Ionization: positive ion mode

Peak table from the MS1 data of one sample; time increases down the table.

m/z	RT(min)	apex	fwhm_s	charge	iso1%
139.041	5.89	4.6e1	5	-	-
110.019	5.89	2.0e1	17	-	-
102.093	5.90	2.5e1	11	-	-
155.001	5.91	3.4e1	13	-	-
689.207	5.92	3.8e1	5	-	-
186.965	5.92	2.8e1	4	-	-
112.018	5.93	2.2e1	18	-	-
1309.824	5.93	1.1e1	6	-	-
114.968	5.93	1.0e1	10	-	-
1279.232	5.94	4.4e1	5	-	-
685.181	5.97	3.0e1	2	-	-
110.022	5.97	1.5e1	4	-	-
745.199	5.98	2.5e1	3	-	-
741.183	5.98	1.3e1	3	-	-
128.955	5.99	3.8e1	9	-	-
115.970	5.99	1.1e1	8	-	-
211.136	6.00	4.4e1	3	-	-
130.010	6.01	1.1e1	10	-	-
469.114	6.04	3.4e1	3	-	-
719.224	6.04	1.8e1	4	-	-
1048.531	6.04	1.7e1	6	-	-
697.181	6.04	1.4e1	3	-	-
775.206	6.07	4.3e1	4	-	-
111.983	6.07	1.5e1	6	-	-
139.992	6.07	1.1e1	5	-	-
169.983	6.07	1.0e1	4	-	-
186.961	6.09	2.7e1	5	-	-
822.340	6.09	1.4e1	4	-	-
331.089	6.10	4.1e1	4	-	-
201.014	6.10	1.9e1	5	-	-
331.082	6.11	3.0e1	6	-	-
158.009	6.11	2.2e1	4	-	-
145.933	6.11	9.7e0	6	-	-
185.983	6.12	1.6e1	3	-	-
142.962	6.13	1.2e1	6	-	-
158.004	6.15	1.7e1	3	-	-
112.960	6.15	1.1e1	4	-	-
110.018	6.16	2.8e1	5	-	-
669.176	6.16	2.4e1	4	-	-
155.000	6.16	3.4e1	3	-	-
1461.686	6.16	3.2e1	3	-	-
112.017	6.16	2.6e1	19	-	-
100.507	6.17	1.8e1	5	-	-
185.987	6.18	1.6e1	3	-	-
114.972	6.19	1.1e1	11	-	-
823.354	6.22	2.6e1	2	-	-
185.984	6.23	1.7e1	3	-	-
824.343	6.23	1.4e1	4	-	-
186.957	6.24	3.3e1	2	-	-
201.013	6.24	2.1e1	6	-	-
115.967	6.24	1.9e1	7	-	-
102.092	6.25	2.4e1	17	-	-
128.953	6.26	3.9e1	6	-	-
316.165	6.27	4.5e1	4	-	-
331.087	6.29	2.9e1	6	-	-
197.157	6.31	2.6e1	4	-	-
433.142	6.31	1.8e1	3	-	-
139.994	6.32	9.7e0	8	-	-
669.184	6.34	5.2e1	3	-	-
895.265	6.34	1.4e1	4	-	-
1048.496	6.36	1.5e1	3	-	-
442.276	6.38	3.5e1	4	-	-
112.964	6.38	1.1e1	9	-	-
779.241	6.39	4.5e1	4	-	-
418.084	6.39	3.1e1	3	-	-
417.084	6.39	2.7e1	4	-	-
810.282	6.40	5.8e1	4	-	-
177.060	6.40	4.8e1	4	-	-
155.003	6.40	3.6e1	13	-	-
879.153	6.40	1.5e1	4	-	-
556.167	6.41	5.7e1	4	-	-
255.215	6.41	4.2e1	3	-	-
806.184	6.41	3.6e1	4	-	-
833.160	6.41	2.9e1	2	-	-
1581.466	6.41	1.6e1	3	-	-
171.994	6.43	1.1e1	4	-	-
195.143	6.44	3.7e1	2	-	-
159.120	6.44	1.1e1	3	-	-
149.132	6.44	1.3e1	3	-	-
729.212	6.46	5.1e1	4	-	-
111.519	6.46	1.0e1	16	-	-
730.197	6.47	2.3e1	3	-	-
201.009	6.48	1.9e1	6	-	-
115.966	6.48	1.7e1	6	-	-
128.954	6.49	4.4e1	17	-	-
112.016	6.50	2.6e1	12	-	-
169.981	6.51	1.2e1	5	-	-
145.931	6.52	1.0e1	7	-	-
699.202	6.54	2.3e1	4	-	-
111.522	6.55	1.2e1	5	-	-
112.954	6.57	1.0e1	3	-	-
110.019	6.59	2.1e1	20	-	-
800.288	6.60	2.4e1	4	-	-
1463.785	6.60	1.0e1	7	-	-
130.966	6.61	3.9e1	5	-	-
567.322	6.62	2.8e1	4	-	-
801.294	6.63	1.7e1	4	-	-
531.287	6.63	1.2e1	4	-	-
111.985	6.64	2.0e1	11	-	-
112.019	6.65	3.8e1	11	-	-
